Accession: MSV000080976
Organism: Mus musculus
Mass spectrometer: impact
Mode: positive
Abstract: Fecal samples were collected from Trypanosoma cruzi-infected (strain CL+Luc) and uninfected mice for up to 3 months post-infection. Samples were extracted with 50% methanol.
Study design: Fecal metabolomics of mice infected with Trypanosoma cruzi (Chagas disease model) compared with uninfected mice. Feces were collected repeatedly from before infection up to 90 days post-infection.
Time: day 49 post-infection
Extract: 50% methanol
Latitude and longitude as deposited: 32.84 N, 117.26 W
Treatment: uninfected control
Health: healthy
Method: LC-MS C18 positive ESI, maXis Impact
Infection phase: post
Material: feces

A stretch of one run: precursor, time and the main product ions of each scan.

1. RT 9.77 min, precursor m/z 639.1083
MAJOR (> 20 %): 637.1846, 637.4327. MODERATE (5–20 %): 115.0791, 117.0967, 133.0890, 157.1234, 175.1361, 186.1284, 233.1799, 389.2522, 447.2962, 505.3312, 563.3715, 614.7475, 615.0742, 615.4191, 621.4308, 636.9349.

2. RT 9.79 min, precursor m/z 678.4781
MAJOR (> 20 %): 87.0487, 108.0894, 115.0792, 117.0956, 133.0895, 157.1253, 175.1380, 447.2912, 563.3701, 674.9608, 675.2047, 675.4420, 675.6912, 675.9443, 676.1965, 676.4426. MODERATE (5–20 %): 177.1152, 505.3385.

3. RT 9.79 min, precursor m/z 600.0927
MAJOR (> 20 %): 79.0695, 87.0466, 115.0794, 117.0943, 175.1369, 231.1246, 233.1763, 313.1968, 389.2517, 395.7525, 405.2446, 419.2599, 447.2965, 505.3315, 563.3752, 596.9183, 597.4246, 597.9177.

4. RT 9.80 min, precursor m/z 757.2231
MAJOR (> 20 %): 117.0950, 175.1354, 380.2466, 389.2535, 409.2697, 409.7723, 438.2886, 438.7893, 447.2977, 467.3116, 467.8124, 496.3313, 496.8359, 505.3365, 525.3534, 525.8591, 554.3755, 755.0036.

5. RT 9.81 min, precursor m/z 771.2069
MAJOR (> 20 %): 99.0850, 117.0959, 157.1281, 175.1371, 233.1775, 409.2697, 431.2796, 433.2816, 438.2879, 447.2869, 460.3022, 467.3066, 489.3179, 496.3283, 505.3295, 518.3430, 554.3721, 576.3843.

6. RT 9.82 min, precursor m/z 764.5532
MAJOR (> 20 %): 99.0843, 117.0947, 157.1255, 175.1365, 380.2480, 389.2510, 409.2698, 438.2906, 438.7945, 447.2932, 467.3097, 496.3333, 525.3504, 554.3737, 679.4628, 707.8097, 737.4980, 761.4991.

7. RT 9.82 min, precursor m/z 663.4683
MAJOR (> 20 %): 99.0862, 115.0787, 117.0955, 133.0916, 157.1241, 175.1369, 233.1812, 389.2531, 432.2704, 447.2918, 505.3274, 537.3257, 563.3741, 577.3755, 621.4196, 660.4245, 660.6721, 661.4219.

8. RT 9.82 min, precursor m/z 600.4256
MAJOR (> 20 %): 87.0485, 115.0785, 117.0940, 157.1272, 175.1353, 233.1790, 313.2034, 331.2047, 389.2499, 447.2921, 467.3068, 477.3011, 505.3313, 596.9231, 597.4236, 598.8960.

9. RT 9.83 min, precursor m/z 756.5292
MAJOR (> 20 %): 117.0952, 157.1253, 175.1375, 380.2499, 389.2527, 409.2719, 438.2897, 438.7930, 447.2932, 467.3134, 467.8121, 496.3303, 496.8335, 525.3553, 525.8537, 554.3752, 583.3950, 754.7570.

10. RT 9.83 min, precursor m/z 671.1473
MAJOR (> 20 %): 117.0954, 133.0908, 157.1056, 175.1389, 233.1784, 305.1563, 389.2525, 425.2654, 447.2953, 454.2868, 483.3065, 505.3369, 667.7518, 668.1058, 668.4415, 668.7747, 669.1109, 669.4618.

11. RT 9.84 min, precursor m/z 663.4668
MAJOR (> 20 %): 87.0487, 108.0889, 115.0802, 117.0955, 133.0895, 157.1246, 175.1349, 389.2525, 447.2936, 461.2925, 505.3378, 563.3760, 609.3920, 621.4209, 660.4206, 660.6710, 660.9191, 661.4312.

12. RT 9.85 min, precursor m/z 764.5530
MAJOR (> 20 %): 117.0952, 175.1359, 389.2518, 409.2696, 438.2878, 447.2931, 467.3104, 496.3303, 505.3359, 525.3503, 554.3734, 563.3774, 621.4186, 679.4612, 737.4980, 741.4855, 741.8248, 742.1666.
